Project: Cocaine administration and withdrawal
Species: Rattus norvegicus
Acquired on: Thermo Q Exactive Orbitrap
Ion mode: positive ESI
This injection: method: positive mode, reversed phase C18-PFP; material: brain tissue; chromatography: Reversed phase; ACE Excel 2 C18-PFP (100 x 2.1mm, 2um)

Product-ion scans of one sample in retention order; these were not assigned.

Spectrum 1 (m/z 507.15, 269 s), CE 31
+++ [>50%]:
300.14 306.58 314.90 317.65 320.53 339.79 344.10 350.83 361.84 383.65 494.14
++ [15-50%]:
199.05 221.05 251.54 256.27 265.14 270.92 285.56 291.33 295.44 296.23 328.63 329.40 335.43 355.08 405.63 487.55 498.28

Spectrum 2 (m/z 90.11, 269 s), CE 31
+++ [>50%]:
61.96 72.10
+ [<15%]:
57.17 58.20 59.25 60.87 73.21 90.22

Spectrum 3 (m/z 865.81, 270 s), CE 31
+++ [>50%]:
821.95
++ [15-50%]:
754.15
+ [<15%]:
298.28 411.21 541.79 542.40 543.44 579.28 609.25 624.12 665.45 674.36 707.20 708.28 716.45 748.11 784.19 785.10 791.89 797.77 815.10 816.22 821.24 823.84 824.66 825.60

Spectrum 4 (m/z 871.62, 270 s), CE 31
+++ [>50%]:
826.30
++ [15-50%]:
758.51 788.62 789.61 820.21 855.49 857.76 858.93
+ [<15%]:
712.25 714.77 759.53 782.20 783.06 787.67 797.71 801.93 803.78 810.42 827.18 837.97 842.43 846.88 852.51 853.51 854.54 856.33 859.83 861.30

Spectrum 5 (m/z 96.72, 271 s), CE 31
+++ [>50%]:
55.11 69.23
++ [15-50%]:
79.20 97.03
+ [<15%]:
67.05

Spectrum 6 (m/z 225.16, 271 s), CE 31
+++ [>50%]:
133.11 207.09
++ [15-50%]:
161.13 174.13
+ [<15%]:
119.10 134.20 162.22 165.15 175.12 177.06 179.10 189.06 192.10 208.19

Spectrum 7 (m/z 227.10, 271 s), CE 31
+++ [>50%]:
133.13 134.15 208.08 209.11
++ [15-50%]:
161.14 162.18 175.20
+ [<15%]:
100.21 119.18 120.12 135.21 157.24 163.15 165.08 166.08 167.16 174.17 176.24 178.04 179.13 180.10 181.19 190.10 191.08 193.15 194.12 195.14 210.17

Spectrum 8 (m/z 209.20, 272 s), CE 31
+++ [>50%]:
134.15
++ [15-50%]:
135.12
+ [<15%]:
133.25

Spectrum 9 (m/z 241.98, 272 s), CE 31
+++ [>50%]:
225.10

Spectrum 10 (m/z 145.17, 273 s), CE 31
+++ [>50%]:
85.12
++ [15-50%]:
127.09
+ [<15%]:
86.10 88.16 99.11 101.04 103.18 126.17

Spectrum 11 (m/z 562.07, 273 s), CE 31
+++ [>50%]:
221.10 270.91 273.55 285.59 295.61 300.26 305.97 314.72 317.75 335.19 339.68 344.07 350.66 361.61 372.50 376.97 383.74 394.64 531.55 542.51
++ [15-50%]:
243.05 265.22 291.17 320.28 328.83 349.74 354.97 387.91

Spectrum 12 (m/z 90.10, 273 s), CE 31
+++ [>50%]:
72.08
++ [15-50%]:
62.00
+ [<15%]:
57.02 58.23 60.05 61.14 73.19

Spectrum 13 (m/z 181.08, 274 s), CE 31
+++ [>50%]:
133.18 134.14
++ [15-50%]:
135.19 148.95
+ [<15%]:
132.30 138.17 160.99 162.03 163.06 164.18

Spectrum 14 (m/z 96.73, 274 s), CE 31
+++ [>50%]:
55.18 69.23
+ [<15%]:
79.17

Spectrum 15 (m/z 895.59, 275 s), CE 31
+++ [>50%]:
851.56 858.48 876.41 880.05 882.74
++ [15-50%]:
621.92 696.93 775.07 779.08 780.56 796.69 807.55 813.60 820.03 827.42 840.33 845.84 849.25 850.67 859.67 861.68 865.50 868.02 871.02 872.79 874.10 877.50 878.42

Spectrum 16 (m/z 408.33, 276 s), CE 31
+++ [>50%]:
362.28
++ [15-50%]:
173.07 288.23 306.21 316.20 363.27
+ [<15%]:
174.16 208.19 228.32 229.25 235.27 253.17 254.12 271.04 273.23 289.17 290.24 299.32 307.21 317.30 334.15 335.08 344.51 345.29 346.31 352.30 390.20 391.19

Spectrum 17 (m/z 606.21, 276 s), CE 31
+++ [>50%]:
221.12 243.08 251.60 256.28 265.03 270.86 273.65 285.43 295.57 300.18 305.99 314.74 317.64 320.63 329.59 335.23 339.64 343.96 361.51 366.07 372.68 376.92 388.08 586.57 590.74
++ [15-50%]:
229.78 355.07 383.71

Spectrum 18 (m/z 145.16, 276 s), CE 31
+++ [>50%]:
85.11
++ [15-50%]:
127.03
+ [<15%]:
86.10 99.13 100.96 103.17

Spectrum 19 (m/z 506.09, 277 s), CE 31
+++ [>50%]:
221.09 243.20 285.48 317.72 329.50 339.95 344.04 350.79 354.66 361.72 363.65 372.46 407.40 416.69 488.20 495.81
++ [15-50%]:
265.13 295.66 339.15 366.20 381.02 383.10 383.88 388.11 394.62 398.46 442.68 459.16

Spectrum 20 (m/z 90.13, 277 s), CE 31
+++ [>50%]:
72.10
++ [15-50%]:
61.39 62.03
+ [<15%]:
57.19 58.90 73.18

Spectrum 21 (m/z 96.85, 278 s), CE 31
+++ [>50%]:
55.18 69.11
++ [15-50%]:
79.16
+ [<15%]:
68.19

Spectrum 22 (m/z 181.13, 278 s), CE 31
+++ [>50%]:
133.14 134.15
++ [15-50%]:
135.12 148.98
+ [<15%]:
132.19 136.16 138.19 160.98 162.00 163.06 164.10

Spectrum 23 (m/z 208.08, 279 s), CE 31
+++ [>50%]:
175.02 179.13 189.07 190.20 191.15
++ [15-50%]:
133.09 134.15 135.17 138.17 139.07 147.17 151.11 152.17 153.16 161.10 162.14 163.13 165.10 167.16 176.04 176.99 180.28 181.22
+ [<15%]:
123.20 149.21 164.01 166.16 192.21

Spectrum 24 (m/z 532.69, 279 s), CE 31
+++ [>50%]:
317.68 328.92 339.74 350.68 354.93 361.72 372.49 383.83 398.67 416.27 508.09 516.77
++ [15-50%]:
221.07 243.22 251.52 265.11 285.42 295.56 300.37 306.61 314.81 345.84 363.44 365.57 380.93 389.42 394.72 407.47

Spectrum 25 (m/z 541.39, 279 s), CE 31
+++ [>50%]:
221.10 295.69 306.44 317.69 328.79 339.70 350.64 361.65 372.16 372.97 383.66 398.69
++ [15-50%]:
229.52 243.28 300.15 314.76 344.18 345.88 363.47 377.07 380.90 388.01 389.68 394.57 407.50 416.59 427.84 433.93

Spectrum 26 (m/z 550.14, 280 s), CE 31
+++ [>50%]:
328.46 339.75 354.81 361.64 372.48
++ [15-50%]:
221.12 229.74 251.59 265.10 273.56 285.04 300.24 306.63 317.61 329.19 344.00 350.49 363.46 365.99 373.33 377.01 381.19 389.89 398.60 407.47 416.63 442.49 534.46

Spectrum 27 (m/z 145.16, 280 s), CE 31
+++ [>50%]:
85.12
++ [15-50%]:
127.03
+ [<15%]:
86.10 99.08 101.06 103.05

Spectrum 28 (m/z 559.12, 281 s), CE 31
+++ [>50%]:
221.22 295.76 317.74 328.87 339.70 344.15 345.83 349.93 350.79 354.84 361.62 363.55 372.40 383.61 398.61 405.60 416.47
++ [15-50%]:
273.52 285.29 300.15 306.17 314.73 366.72 380.83 389.79 394.26 424.89 534.46

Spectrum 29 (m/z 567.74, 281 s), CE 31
+++ [>50%]:
221.14 314.81 317.72 328.77 329.55 339.86 350.09 350.95 354.83 361.83 383.75 394.84 398.61
++ [15-50%]:
199.13 243.11 270.70 285.69 295.26 300.07 320.59 343.81 363.41 365.68 372.57 373.24 407.53 460.51 552.06

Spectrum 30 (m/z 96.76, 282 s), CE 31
+++ [>50%]:
55.04 69.07
++ [15-50%]:
79.15
+ [<15%]:
68.11 78.18 80.31

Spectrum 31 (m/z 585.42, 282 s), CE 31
+++ [>50%]:
221.15 295.81 305.84 317.76 320.42 328.59 329.35 339.69 344.13 345.86 350.88 354.95 361.79 372.55 383.74 398.67 416.37
++ [15-50%]:
273.72 285.53 306.86 358.44 363.39 365.81 388.03 394.72 410.71 560.82 569.57

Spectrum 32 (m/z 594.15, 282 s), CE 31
+++ [>50%]:
221.06 243.18 285.25 300.27 317.78 320.48 328.86 335.18 339.62 344.00 350.58 354.80 361.75 372.75 383.79 398.66 569.71 578.44
++ [15-50%]:
273.73 295.61 306.74 314.80 388.02 389.86 401.97 405.51 416.38 581.85

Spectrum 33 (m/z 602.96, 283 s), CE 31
+++ [>50%]:
317.77 329.29 339.73 343.98 350.72 372.51
++ [15-50%]:
221.04 243.08 251.50 265.10 285.60 295.80 300.19 305.87 314.74 335.20 349.81 355.10 361.90 363.37 365.97 383.70 389.89 393.42 398.53 416.50 587.29 590.86

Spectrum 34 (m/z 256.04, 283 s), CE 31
+++ [>50%]:
239.13

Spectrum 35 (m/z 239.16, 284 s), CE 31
+++ [>50%]:
147.15 175.14
++ [15-50%]:
133.14 148.12 176.15 221.14
+ [<15%]:
134.24 135.18 163.13 165.14 173.32 179.14 188.12 189.21 193.25 203.16 206.23 207.23 222.13

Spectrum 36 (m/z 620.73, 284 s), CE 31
+++ [>50%]:
221.06 270.80 295.52 317.75 328.64 335.22 339.69 350.63 354.87 361.64 365.83 372.51 375.48 398.64 405.54 407.45 604.84
++ [15-50%]:
243.01 264.98 300.05 329.57 333.04 344.01 380.58 409.90 416.44 596.05 608.35

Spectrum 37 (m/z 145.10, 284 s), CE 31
+++ [>50%]:
85.07
++ [15-50%]:
127.04
+ [<15%]:
86.13 99.11 101.03 103.17

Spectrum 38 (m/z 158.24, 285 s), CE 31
+++ [>50%]:
102.09
+ [<15%]:
57.19 103.19 116.06 126.01 158.12

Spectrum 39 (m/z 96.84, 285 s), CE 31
+++ [>50%]:
55.13 69.07
++ [15-50%]:
67.05 79.10
+ [<15%]:
80.96

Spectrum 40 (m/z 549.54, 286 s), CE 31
+++ [>50%]:
345.66 363.46 372.15 381.02 389.72 398.64
++ [15-50%]:
314.92 319.63 328.45 336.83 344.01 350.85 354.49 357.41 372.80 379.50 383.63 394.12 401.14 402.14 408.86 416.50 424.96 437.80 442.41 467.15 496.81 536.46

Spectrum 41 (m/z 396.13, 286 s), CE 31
+++ [>50%]:
153.13 212.05 264.70 350.16 351.06 377.14 379.25
++ [15-50%]:
166.00 321.25 334.97 339.33 349.12 352.11 353.02 362.96 363.94 365.04 367.06 368.12 378.17 396.23
+ [<15%]:
261.06 310.39 322.23 337.58 340.16 374.39 380.71

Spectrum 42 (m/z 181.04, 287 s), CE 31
+++ [>50%]:
133.16 134.15
++ [15-50%]:
135.13
+ [<15%]:
116.17 132.28 138.08 148.98 152.12 161.09 162.01 163.11

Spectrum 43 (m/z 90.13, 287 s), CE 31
+++ [>50%]:
72.10
++ [15-50%]:
62.07
+ [<15%]:
57.94 60.87 61.47 73.14 90.08

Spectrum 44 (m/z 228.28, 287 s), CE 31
+++ [>50%]:
175.15 193.14 211.14
++ [15-50%]:
209.17 210.23
+ [<15%]:
83.12 95.20 97.15 100.22 109.17 111.12 113.06 115.17 119.10 121.24 127.15 129.15 133.18 135.12 137.20 147.19 149.19 151.23 155.21 169.14 183.18 212.17

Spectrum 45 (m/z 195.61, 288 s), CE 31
+++ [>50%]:
139.06 151.06 163.08 164.00 177.08 178.04
++ [15-50%]:
133.13 137.09 149.12 153.26 154.07 167.13 168.22
+ [<15%]:
89.15 97.13 105.05 106.99 109.11 134.23 135.08 136.13 138.05 140.17 150.33 152.26 165.11 179.05 181.23

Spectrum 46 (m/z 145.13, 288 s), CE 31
+++ [>50%]:
85.09
++ [15-50%]:
127.08
+ [<15%]:
86.17 99.06 101.06 103.09 113.14

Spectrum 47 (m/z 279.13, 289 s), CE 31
+++ [>50%]:
201.07
+ [<15%]:
149.12 202.13 204.94 219.04 221.19 233.01 261.18 279.09

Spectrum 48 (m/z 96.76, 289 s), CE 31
+++ [>50%]:
55.18 69.07
++ [15-50%]:
79.17
+ [<15%]:
67.03

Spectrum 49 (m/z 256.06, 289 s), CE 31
+++ [>50%]:
239.09
+ [<15%]:
127.03 223.09 237.12

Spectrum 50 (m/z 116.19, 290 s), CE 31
+++ [>50%]:
70.08
+ [<15%]:
71.15 84.07 88.12 98.09 116.17

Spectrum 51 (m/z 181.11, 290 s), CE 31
+++ [>50%]:
133.16 134.11
++ [15-50%]:
135.09
+ [<15%]:
132.21 136.16 138.15 149.08 152.15 161.10 162.07 163.07 164.07
